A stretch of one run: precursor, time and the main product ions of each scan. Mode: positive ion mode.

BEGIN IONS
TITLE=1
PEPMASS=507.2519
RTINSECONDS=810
105.0686 12
134.9996 13
140.1418 13
150.1264 9
151.1276 10
223.1205 9
255.9414 11
273.2126 10
326.1516 9
378.1241 11
388.8923 9
440.2948 9
442.3106 9
461.3931 11
463.3550 100
464.3576 73
465.3338 13
465.3644 24
466.3559 10
467.1771 10
469.2053 11
504.4504 22
504.5065 9
504.7822 11
505.2384 10
505.2931 17
505.3623 50
505.4540 13
END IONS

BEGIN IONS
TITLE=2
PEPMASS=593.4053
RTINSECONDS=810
135.1118 7
150.1296 14
156.1350 8
173.0775 15
226.9538 6
238.1580 6
264.2649 11
282.2869 6
289.2035 6
296.2003 8
301.2221 7
309.3344 6
313.2364 9
316.1580 6
319.1949 6
321.2427 6
372.1917 6
465.3808 6
481.2776 12
482.2745 7
590.3852 12
590.4534 9
590.5676 8
591.3788 10
591.4521 14
591.5037 8
591.5897 10
593.4017 100
END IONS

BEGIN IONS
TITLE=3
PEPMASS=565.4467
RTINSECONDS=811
130.1571 3
146.1153 3
150.1297 4
151.1301 2
158.9624 3
225.0033 2
226.9556 4
279.1127 3
279.2157 3
284.2632 2
284.2900 3
295.9367 2
299.3530 2
301.9877 2
312.1726 3
362.9268 3
430.9143 5
431.7798 3
464.5311 2
521.3936 3
523.3992 4
562.4929 3
562.5372 5
563.3788 3
563.4440 3
563.5396 7
563.8835 3
565.4446 100
END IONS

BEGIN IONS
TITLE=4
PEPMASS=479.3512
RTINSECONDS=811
171.0059 4
172.1168 6
203.1794 5
218.9281 5
242.2820 5
256.2614 5
256.2964 5
257.2773 5
265.9651 4
331.2681 6
341.2085 5
417.2836 9
429.3063 5
437.2808 4
437.3336 5
439.2883 17
441.2968 58
442.3032 12
447.3193 9
461.3351 6
476.3148 6
476.3259 8
476.4228 6
476.5625 5
477.1007 9
477.3322 52
477.4168 13
479.3481 100
END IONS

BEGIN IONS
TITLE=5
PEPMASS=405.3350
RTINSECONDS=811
107.0876 7
123.1239 10
133.1033 7
135.0005 27
149.0212 13
152.0170 12
153.0198 7
156.1375 10
157.1138 8
159.9630 7
163.1527 7
171.1122 7
173.1414 10
175.1479 8
183.1170 9
184.0690 21
185.0774 8
195.1193 7
228.1938 8
240.1740 7
249.1073 9
264.2672 19
300.2282 12
335.1516 9
349.2734 7
403.2977 11
403.3852 8
405.3315 100
END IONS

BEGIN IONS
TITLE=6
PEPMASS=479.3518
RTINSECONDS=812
110.0216 4
167.9951 4
171.0041 4
190.1666 3
192.0374 3
218.1630 3
237.1056 4
277.9002 3
349.2880 4
366.3174 4
419.2878 5
439.2911 10
441.2986 100
442.2983 19
445.4838 4
446.3495 3
447.3219 6
455.3842 3
459.3226 4
461.3406 5
462.3351 4
476.4207 6
477.1011 7
477.2402 3
477.3316 36
477.4063 6
477.4837 4
479.3469 58
END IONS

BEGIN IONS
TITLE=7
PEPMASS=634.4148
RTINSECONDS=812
150.1262 76
155.0625 14
158.9654 14
169.9897 14
172.1174 29
211.0949 13
217.1881 15
219.1036 14
226.9496 31
259.1069 14
264.2678 13
294.9355 15
311.2026 15
362.9258 24
419.2776 47
430.9105 28
445.2928 23
446.2913 30
463.2552 17
496.5837 14
501.2023 13
590.5569 14
615.4551 16
631.4470 41
631.5394 19
632.4386 36
632.6078 21
634.4120 100
END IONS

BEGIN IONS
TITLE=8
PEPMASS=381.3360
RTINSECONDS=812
135.0042 6
135.0805 5
144.1349 6
151.1227 7
156.0926 5
159.1107 3
174.9397 4
187.1140 6
201.1645 6
217.1911 4
247.0603 6
251.0522 6
264.2572 6
315.1860 4
323.3254 4
327.2306 4
337.1838 6
337.2971 6
340.3413 5
341.2340 7
364.2521 7
366.3838 6
367.3549 8
379.2978 7
381.3343 100
END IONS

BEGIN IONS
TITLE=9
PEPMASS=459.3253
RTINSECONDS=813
121.1027 14
167.9976 14
174.1063 19
226.9567 15
259.2088 16
269.1910 16
283.1668 13
283.2874 14
291.0983 12
291.2681 14
304.2727 14
334.2484 16
370.3125 15
416.1184 16
417.1221 22
417.3123 34
418.3950 27
420.3474 13
421.3477 13
433.3193 18
435.3184 15
441.3684 16
456.4621 24
457.2079 14
457.3099 40
457.3506 24
457.4530 23
459.3206 100
END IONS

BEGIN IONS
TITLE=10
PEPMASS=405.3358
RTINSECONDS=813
119.0875 14
127.0455 16
135.0053 15
140.0545 15
165.1619 17
167.9914 17
184.0733 52
185.0766 20
187.1597 13
189.1635 15
213.1624 17
224.1472 18
239.2402 15
250.1165 13
263.2456 29
264.2668 14
270.9756 20
271.1964 13
283.1769 21
316.9870 14
337.2696 18
345.3011 16
399.7359 16
403.1931 15
403.3084 30
403.3405 42
403.4184 15
405.3315 100
END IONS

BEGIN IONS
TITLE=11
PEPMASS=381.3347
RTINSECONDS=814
109.0634 11
111.1034 10
117.0698 10
135.0018 10
135.1730 8
143.0949 9
158.9574 8
172.1110 11
175.1293 8
184.0687 10
187.1052 6
188.1175 18
189.1579 7
202.1394 10
240.1645 7
255.0982 9
256.2629 7
264.2668 7
270.1910 9
280.1940 4
284.2528 6
328.3294 10
337.2385 5
366.3698 9
367.3567 11
368.3580 6
379.3004 11
381.3328 100
END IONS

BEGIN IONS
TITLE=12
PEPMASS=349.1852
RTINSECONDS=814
187.1406 6
264.2765 6
304.2969 5
308.9876 3
317.3165 5
326.0759 6
333.1431 5
347.1673 6
347.3286 4
349.1824 100
END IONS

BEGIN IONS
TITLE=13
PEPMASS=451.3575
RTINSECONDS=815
149.1014 3
164.0819 3
172.1190 4
178.0544 3
226.9609 4
231.1888 3
244.9753 3
264.1668 4
280.0738 3
282.2779 14
284.1223 3
285.1026 4
287.2303 3
311.2344 3
311.2906 4
317.2140 3
324.1815 4
328.3151 6
352.1208 4
381.2963 3
381.3292 4
405.3141 4
407.3306 5
412.1338 4
448.3735 10
448.4041 4
449.3399 37
451.3537 100
END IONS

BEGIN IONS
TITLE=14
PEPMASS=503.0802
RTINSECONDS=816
116.0552 8
150.1323 2
172.1145 18
231.1767 2
241.2021 2
243.1347 2
282.2766 3
404.2530 2
441.3110 2
444.3254 3
459.3218 3
460.3264 4
461.3383 17
462.3421 9
463.2730 3
463.3542 100
464.2609 3
464.3592 26
465.2928 3
465.3641 8
500.2362 2
500.4224 4
500.5261 3
501.3381 5
501.3654 3
501.3795 6
501.4149 3
503.0755 3
END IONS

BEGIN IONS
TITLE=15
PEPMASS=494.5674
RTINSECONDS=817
130.1601 6
139.1352 6
140.1456 8
156.1400 6
164.0207 6
270.3113 7
288.0448 6
312.0468 9
340.0761 7
355.1071 7
368.1102 12
398.1517 10
415.1354 6
421.2540 6
426.1904 10
451.3542 10
452.3530 8
453.3185 8
454.2193 86
455.2237 34
456.2161 31
457.2259 7
457.3061 7
475.3098 8
492.3619 6
492.3997 10
492.4542 28
494.5656 100
END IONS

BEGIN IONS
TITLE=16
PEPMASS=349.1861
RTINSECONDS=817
150.1164 8
158.9602 5
167.9964 12
177.0149 6
186.0669 6
232.1157 5
236.9280 5
242.1891 5
248.2004 5
306.1852 6
307.1819 8
347.2541 8
349.1819 100
END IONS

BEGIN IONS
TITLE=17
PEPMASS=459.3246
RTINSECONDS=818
125.9286 18
137.0560 16
176.1474 17
180.0462 24
184.0741 15
210.0705 17
219.0634 21
247.2073 18
256.2088 15
265.9666 15
272.2428 18
279.1490 15
283.2441 15
372.3719 18
389.3042 15
413.3707 16
417.2843 21
417.3165 34
418.2609 16
418.3078 16
419.3139 20
428.2510 16
445.2905 17
456.4612 16
457.2715 30
457.3119 36
457.4756 18
459.3247 100
END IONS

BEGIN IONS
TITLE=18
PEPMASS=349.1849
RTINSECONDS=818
150.0091 11
164.1481 7
165.9788 4
167.9873 7
169.0025 5
177.0504 7
205.0358 7
207.0383 6
259.1286 9
309.2956 8
310.2098 7
311.2307 6
333.0596 4
333.1505 14
347.1637 12
347.2490 5
349.1819 100
END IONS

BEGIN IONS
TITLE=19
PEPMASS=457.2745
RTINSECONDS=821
141.0738 32
160.1139 27
172.1084 27
175.1477 32
177.1578 30
187.1542 33
199.0951 26
213.1595 28
236.2299 29
250.1542 29
253.2073 33
268.2025 27
270.2293 100
271.2258 29
280.1441 29
291.0541 29
330.1900 58
331.9745 29
389.3121 28
414.9755 26
415.3152 33
417.3086 29
425.3688 38
441.3098 27
454.4272 70
455.3373 88
455.4405 62
457.2785 66
END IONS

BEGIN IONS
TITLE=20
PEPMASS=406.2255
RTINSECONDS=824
119.0854 6
119.1419 10
123.1172 8
133.1033 6
134.9996 6
164.9958 5
166.9866 8
167.9942 72
168.9953 20
169.9994 8
171.1179 7
175.1347 5
184.0719 5
190.9910 5
192.1810 7
210.0063 11
243.1782 7
257.2294 6
265.2094 7
285.2640 6
344.1153 6
363.2124 7
363.3034 6
371.1865 6
398.8533 5
404.3039 5
404.3311 9
406.2223 100
END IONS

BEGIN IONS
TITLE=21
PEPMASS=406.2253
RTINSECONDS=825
97.1063 10
113.0946 9
124.0286 9
137.1352 9
145.1113 8
147.1142 10
161.1278 10
167.9936 66
168.9946 12
169.9857 13
170.9953 9
174.1220 9
184.0714 8
206.1972 10
210.0022 9
231.2158 10
264.2663 12
269.2216 8
283.2950 10
284.2996 8
295.2418 8
313.2456 12
337.2823 12
362.9142 13
367.3464 8
404.3271 9
404.3508 12
406.2227 100
END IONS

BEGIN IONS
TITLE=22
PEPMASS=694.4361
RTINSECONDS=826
122.0990 5
150.1274 24
172.1152 11
187.1441 4
251.2412 5
396.1416 9
397.1460 5
398.1490 9
424.1385 100
425.1418 29
426.1397 14
427.1375 7
491.2760 5
492.2114 5
629.4333 5
632.4459 6
633.4839 4
654.3384 5
690.7889 6
691.1588 6
691.4781 8
691.5395 9
691.7808 8
692.4736 11
692.5082 6
692.5790 5
692.6317 7
694.4319 68
END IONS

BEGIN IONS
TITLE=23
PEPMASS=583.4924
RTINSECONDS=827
130.1587 10
134.9988 6
150.1266 42
151.1365 6
157.0787 5
162.9967 6
172.1177 7
174.0773 5
227.1035 6
237.1483 6
284.2952 7
306.0908 5
333.1605 5
363.9442 5
372.3217 5
393.3471 6
455.3414 6
487.1190 11
519.0879 6
520.5026 6
537.5162 8
549.2764 5
580.4846 8
581.3910 11
581.4553 7
581.4714 6
581.5239 9
583.4918 100
END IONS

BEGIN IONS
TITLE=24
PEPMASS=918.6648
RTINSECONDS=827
150.1269 9
217.1040 24
226.9505 9
317.2065 10
442.2875 16
461.3352 14
462.3436 12
463.3518 11
464.3531 10
465.3672 27
466.5336 11
469.2478 9
471.1121 15
477.3238 17
477.4014 100
478.4045 42
479.3634 15
495.5703 9
496.3661 9
496.5568 11
503.4232 11
850.6719 97
851.6752 79
852.6753 31
856.7609 9
901.7723 10
915.6694 10
918.6710 14
END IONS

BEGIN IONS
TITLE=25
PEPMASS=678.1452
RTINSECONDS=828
116.0527 21
150.1290 13
151.1276 7
156.1364 11
172.1160 21
206.0106 73
207.0103 11
208.0061 15
237.9823 14
238.9837 11
274.0815 7
314.0674 9
321.2496 8
379.1475 48
380.1573 15
381.1551 12
409.0869 18
505.0000 7
513.1549 7
613.4670 7
674.3043 10
675.4138 10
675.5400 9
675.5811 8
676.2975 10
676.4716 8
676.4910 9
678.1388 100
END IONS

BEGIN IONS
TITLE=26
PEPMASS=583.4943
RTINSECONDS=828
130.1601 6
136.1117 4
150.1268 34
151.1357 6
156.1349 4
160.1139 4
167.9925 4
184.1119 5
216.1452 4
227.1816 4
283.2655 5
310.3466 4
317.1677 4
348.1953 4
381.0862 4
397.2449 5
478.3973 4
541.4621 6
543.3755 4
554.4335 5
566.4001 4
568.4148 4
580.5002 4
580.5819 8
581.3873 6
581.4410 6
581.4853 10
583.4894 100
END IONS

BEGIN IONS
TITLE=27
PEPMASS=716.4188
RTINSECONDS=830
109.1029 10
116.0514 10
135.1027 10
150.1273 68
150.1530 9
151.1375 11
164.1456 11
172.1189 9
173.0889 10
184.0742 16
250.0756 11
264.2656 14
321.1570 10
376.3204 12
430.3376 11
442.1717 9
518.4948 14
578.5543 13
647.5200 9
676.4282 10
712.5255 9
713.4565 12
713.6782 13
714.4234 11
714.5885 16
714.6423 27
714.7889 9
716.4141 100
END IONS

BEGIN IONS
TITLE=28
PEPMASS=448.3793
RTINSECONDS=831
111.1161 51
128.1427 51
134.9996 53
157.1613 57
167.9926 50
174.9425 65
182.1192 47
189.1253 40
201.0715 42
209.0681 50
226.9599 50
243.9462 46
257.1337 62
278.1427 38
296.0634 48
314.0108 41
319.2057 50
347.1195 37
359.2068 55
400.3571 48
401.3812 43
407.3236 100
408.3529 40
408.4615 38
416.2165 50
421.3562 40
445.4548 41
446.3608 38
END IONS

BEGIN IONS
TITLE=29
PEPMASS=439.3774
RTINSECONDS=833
116.0514 4
121.1027 4
154.1246 5
157.1013 5
172.0902 4
172.1134 4
184.1675 7
187.1515 5
199.0530 4
203.1424 5
203.1849 4
207.1243 5
215.1370 4
235.1179 4
242.0992 5
242.2912 4
260.2448 4
261.1927 4
315.0005 4
330.2038 4
375.1499 4
397.3567 4
401.0204 5
418.2610 5
437.2246 5
437.3482 10
437.7301 4
439.3753 100
END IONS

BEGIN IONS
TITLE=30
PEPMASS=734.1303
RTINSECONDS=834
116.0492 16
136.1152 19
150.1271 100
158.9651 16
164.1379 21
172.1116 23
173.0874 21
175.0688 19
184.0804 18
231.1463 19
299.1635 17
344.1113 16
407.3598 16
467.1132 30
468.1100 24
499.2699 22
530.8746 18
531.1360 17
563.4957 18
619.4261 17
669.1754 19
691.5376 17
713.5640 20
730.5834 30
730.7972 19
731.5577 43
731.5810 57
732.5342 58
END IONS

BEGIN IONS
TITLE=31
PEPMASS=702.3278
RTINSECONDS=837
135.1104 12
136.1103 17
137.1165 14
150.1270 61
156.1377 35
171.0265 10
172.1153 15
184.0740 11
210.0928 12
212.1092 17
226.9490 20
278.1609 14
287.1369 14
310.1248 33
342.0975 89
344.0972 14
362.9312 14
413.2046 11
496.1747 11
502.1865 13
533.3440 11
554.8503 10
631.4952 11
699.5289 10
700.4862 14
700.5703 13
700.6732 13
702.3234 100
END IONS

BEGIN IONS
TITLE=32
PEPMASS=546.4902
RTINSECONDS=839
107.0505 11
111.0803 11
136.1124 10
150.1256 65
158.9633 13
167.9975 11
172.1214 10
174.9976 11
188.1219 10
202.9919 11
238.0134 10
311.2797 10
363.9177 14
364.3051 10
371.1937 10
407.2993 11
443.3709 10
471.3844 10
479.3509 9
481.1652 10
503.4278 12
506.3389 9
507.4033 13
509.3645 15
543.4631 18
544.2620 10
544.4855 47
546.4844 100
END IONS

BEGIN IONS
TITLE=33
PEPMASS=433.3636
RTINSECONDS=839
109.0072 15
111.1181 14
151.1299 12
157.0787 14
158.9623 14
167.9985 12
168.9818 14
182.1055 17
226.9509 26
228.9668 15
252.1695 11
255.2062 11
265.9518 13
270.2237 13
287.1889 12
311.2306 11
311.2903 16
344.2514 15
358.1548 11
396.9829 13
405.3164 14
414.3301 14
418.3450 21
430.4116 12
431.2286 17
431.3290 33
431.4296 15
433.3636 100
END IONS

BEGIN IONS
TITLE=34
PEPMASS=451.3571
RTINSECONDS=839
153.0172 22
169.0879 28
216.9271 25
227.1365 23
228.2325 49
231.2098 29
241.0690 25
241.1976 29
256.2683 40
257.2708 25
265.1248 29
268.2611 28
282.2866 21
283.2002 25
283.9810 24
284.0616 25
284.2965 22
293.1697 21
300.3313 24
339.2332 23
390.9904 29
407.3450 25
420.3635 25
435.2808 22
448.3065 39
448.3947 43
449.3758 67
451.3531 100
END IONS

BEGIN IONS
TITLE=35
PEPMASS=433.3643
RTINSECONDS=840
123.1217 14
140.0499 13
141.1260 10
149.1354 15
158.9853 8
161.1229 11
167.9910 33
168.9975 12
175.0636 11
202.9241 14
203.1794 7
226.9489 35
246.1291 7
252.8783 7
295.2626 8
362.2003 9
373.3406 8
375.3198 12
385.3721 7
386.3377 9
392.2906 7
394.3154 9
417.3337 11
430.3442 10
430.4369 9
431.2662 10
431.3359 29
433.3666 100
END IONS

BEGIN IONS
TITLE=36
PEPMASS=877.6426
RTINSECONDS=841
135.1037 10
150.1259 33
151.1325 10
172.1124 25
173.0786 23
216.0869 9
216.9332 10
226.9509 9
286.0443 9
305.1414 12
311.9380 14
343.1560 10
345.1386 12
369.2871 10
467.5429 12
471.1026 11
594.3309 10
652.3707 10
676.5269 10
685.4544 11
761.5219 11
802.6144 10
845.0763 12
860.5703 10
874.3742 14
875.5655 17
875.6848 17
877.6327 100
END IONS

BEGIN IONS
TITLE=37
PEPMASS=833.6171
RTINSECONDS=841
150.1288 25
163.1451 10
196.1075 9
220.0839 8
221.1185 8
226.9629 8
265.9585 8
273.1764 10
294.7533 8
327.1732 8
376.1878 7
385.3604 8
403.2054 8
409.2823 7
477.9799 8
601.4844 8
653.5036 9
713.5652 8
768.5623 8
772.6275 8
794.4570 10
803.6240 8
819.4871 8
829.5665 12
829.6780 10
831.5832 12
831.6510 22
833.6105 100
END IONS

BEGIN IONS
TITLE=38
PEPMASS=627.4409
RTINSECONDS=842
149.0966 19
150.1271 75
152.1370 17
185.1262 18
244.1443 17
305.0476 14
316.2366 16
317.1751 14
324.2009 16
327.2310 18
335.1991 15
340.1977 28
341.2115 35
341.3631 15
358.2005 17
365.2483 15
463.3568 15
583.4672 21
585.4570 19
588.5317 16
611.4347 23
624.4216 18
624.5575 29
624.6714 28
625.4252 51
625.5262 43
625.9062 15
627.4365 100
END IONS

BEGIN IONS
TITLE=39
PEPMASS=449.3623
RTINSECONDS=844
95.0852 6
107.9688 4
135.0065 7
149.0211 5
152.0172 16
153.0222 5
155.9858 6
158.9652 4
199.1401 6
224.1353 6
226.9508 5
252.9794 5
268.0592 5
282.2734 4
283.1501 6
291.0882 4
307.2063 4
315.0095 4
392.2353 4
406.3082 6
407.3221 7
408.3268 5
446.2859 5
447.2204 4
447.2541 5
447.2877 4
447.3703 14
449.3608 100
END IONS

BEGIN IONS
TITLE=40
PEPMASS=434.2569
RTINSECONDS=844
109.1045 8
125.0458 11
138.0340 6
143.0879 8
167.9914 88
168.9965 20
169.9939 10
184.8851 8
195.0998 7
211.0495 6
226.9508 6
227.1397 7
236.1444 6
249.2549 8
256.1738 7
260.1517 7
269.1617 7
269.2238 7
275.2657 7
287.2707 9
325.1280 9
331.1774 6
405.3500 7
415.2789 7
431.3433 6
432.2773 7
432.3561 12
434.2548 100
END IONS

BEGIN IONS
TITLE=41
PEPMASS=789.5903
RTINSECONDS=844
120.0865 9
134.1085 11
135.0990 8
136.1157 8
150.1273 37
151.1349 13
158.9634 17
190.1557 8
217.1018 20
226.9527 18
235.1332 9
248.2191 8
297.1017 10
308.2012 11
455.3588 9
477.3534 9
508.2892 9
540.4751 9
668.5784 9
706.4279 9
707.5127 9
724.5698 8
754.1746 9
786.3801 8
787.4871 19
787.5415 11
787.6012 23
789.5823 100
END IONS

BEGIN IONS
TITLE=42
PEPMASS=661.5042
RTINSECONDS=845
136.1121 15
138.1463 11
150.1277 100
151.1282 19
156.1373 10
172.1189 14
221.1509 10
299.1601 10
311.3127 10
321.1784 11
357.1974 13
359.2165 24
360.2295 10
375.2133 16
471.3364 9
521.4530 30
541.4596 12
542.4614 19
589.5587 15
590.5446 14
601.4884 13
658.4553 16
658.6396 13
659.4291 20
659.4365 12
659.5637 15
659.6157 21
661.4989 50
END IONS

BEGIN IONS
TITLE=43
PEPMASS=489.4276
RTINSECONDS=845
150.1237 14
185.9664 16
195.1026 22
199.1793 15
204.0824 16
217.1159 16
256.1133 18
270.9834 17
325.2680 17
357.3457 18
382.2839 16
429.4216 18
445.3472 16
447.3214 18
447.8351 17
449.3560 46
463.3604 15
463.4121 16
471.3372 17
475.2642 17
475.3640 16
486.3235 19
486.3987 43
486.4940 40
487.3958 27
487.4148 29
487.5060 26
489.4284 100
END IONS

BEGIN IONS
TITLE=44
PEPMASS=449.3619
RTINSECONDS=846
122.0947 9
133.1033 8
134.9996 7
150.1360 11
151.1325 8
152.0144 8
167.9917 10
179.9956 8
196.1186 7
217.1619 10
225.1525 9
238.1734 11
243.1936 8
248.1032 15
281.2200 19
282.2768 7
297.2391 12
324.2531 8
339.9745 7
351.1654 8
416.3301 7
420.3926 7
432.3714 10
447.2374 8
447.2899 8
447.3552 24
447.4426 8
449.3604 100
END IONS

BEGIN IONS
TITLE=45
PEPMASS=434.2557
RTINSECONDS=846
122.1035 9
133.9749 6
135.0135 7
135.1129 7
136.0213 6
150.1278 8
151.1081 9
161.0446 9
163.1070 7
167.9939 100
168.9982 9
169.9898 6
170.9955 6
175.0294 6
175.0847 6
195.1694 7
227.1578 8
227.9563 6
243.2154 7
267.2682 7
295.9367 8
331.1450 7
379.2046 7
391.3885 7
431.2879 9
432.3232 7
432.3646 18
434.2519 78
END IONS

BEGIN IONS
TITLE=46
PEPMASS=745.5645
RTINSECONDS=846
144.0609 6
150.1280 47
151.1313 16
156.1425 5
167.9874 5
172.1164 5
173.0771 8
228.1397 5
229.9830 5
270.9836 10
272.2463 6
289.2001 5
330.2727 6
338.9624 5
376.2186 5
394.2442 6
401.9595 5
455.1382 8
465.2950 6
507.4462 5
576.4957 5
682.5812 5
685.5812 6
706.3700 7
733.5979 5
743.5519 11
743.6451 7
745.5562 100
END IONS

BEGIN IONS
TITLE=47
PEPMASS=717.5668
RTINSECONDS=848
113.0968 5
120.0800 6
123.1062 5
150.1277 100
150.1562 5
151.1307 18
152.0538 6
163.1552 5
165.1441 5
173.0788 5
203.1793 6
224.1204 5
351.2324 6
356.1141 6
460.2345 5
510.2100 5
577.5539 6
578.5647 7
588.5299 7
597.5254 6
597.5587 6
647.5251 6
677.4814 7
715.2307 5
715.3661 5
715.4431 10
715.5429 13
717.5583 29
END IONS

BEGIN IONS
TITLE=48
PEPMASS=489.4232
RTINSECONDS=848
110.0195 48
138.1370 40
155.1121 38
156.0827 36
165.0955 45
167.9940 90
168.9928 41
184.8851 39
216.9262 37
226.9598 43
247.2356 36
284.9211 43
320.2419 44
321.2569 42
417.3580 39
421.3356 40
424.3722 35
446.3459 37
448.2690 39
448.3516 35
449.3639 69
451.3636 37
471.3675 41
473.4066 37
486.4036 58
486.5013 35
487.4044 100
489.4208 96
END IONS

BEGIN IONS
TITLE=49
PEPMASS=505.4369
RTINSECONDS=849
116.0526 1
150.1358 1
160.1013 1
164.9957 1
169.9688 2
179.9653 1
196.1463 1
231.9427 1
256.2637 4
284.2944 2
302.0515 1
310.3094 5
355.3845 1
435.3765 1
461.3370 6
462.3361 3
463.3534 10
464.3519 2
464.5136 1
465.3683 3
466.3712 1
467.3919 1
481.3646 1
502.3287 2
502.4405 2
503.3467 2
503.4373 1
505.4341 100
END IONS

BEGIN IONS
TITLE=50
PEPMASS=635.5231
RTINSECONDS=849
120.9932 9
150.1282 100
151.1296 13
164.1459 8
226.9540 8
227.2236 9
240.1152 8
311.2948 11
329.2064 10
335.2516 10
339.2528 11
415.2321 9
417.2555 39
418.2542 30
495.4401 10
573.4492 12
595.4498 18
595.4837 12
597.4515 32
620.3314 11
621.3456 16
632.4039 10
632.4781 24
632.6234 19
633.4767 37
633.5431 14
633.6070 15
635.5226 92
END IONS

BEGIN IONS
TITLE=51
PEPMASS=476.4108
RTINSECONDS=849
105.0706 10
109.1050 10
128.1358 9
133.9909 8
167.9922 13
173.0810 9
191.1173 8
193.0951 9
203.1905 7
216.1686 9
270.9755 19
310.3090 38
311.2872 9
311.3108 17
431.3206 8
433.3438 8
434.2576 8
434.3224 8
435.2626 7
445.3073 9
460.3580 7
473.3296 11
473.3713 7
473.5691 9
474.1075 9
474.3265 14
474.4089 33
476.4101 100
END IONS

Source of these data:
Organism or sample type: Veillonella oral taxon 158
Instrument: maXis
Material: biofilm extract
Title: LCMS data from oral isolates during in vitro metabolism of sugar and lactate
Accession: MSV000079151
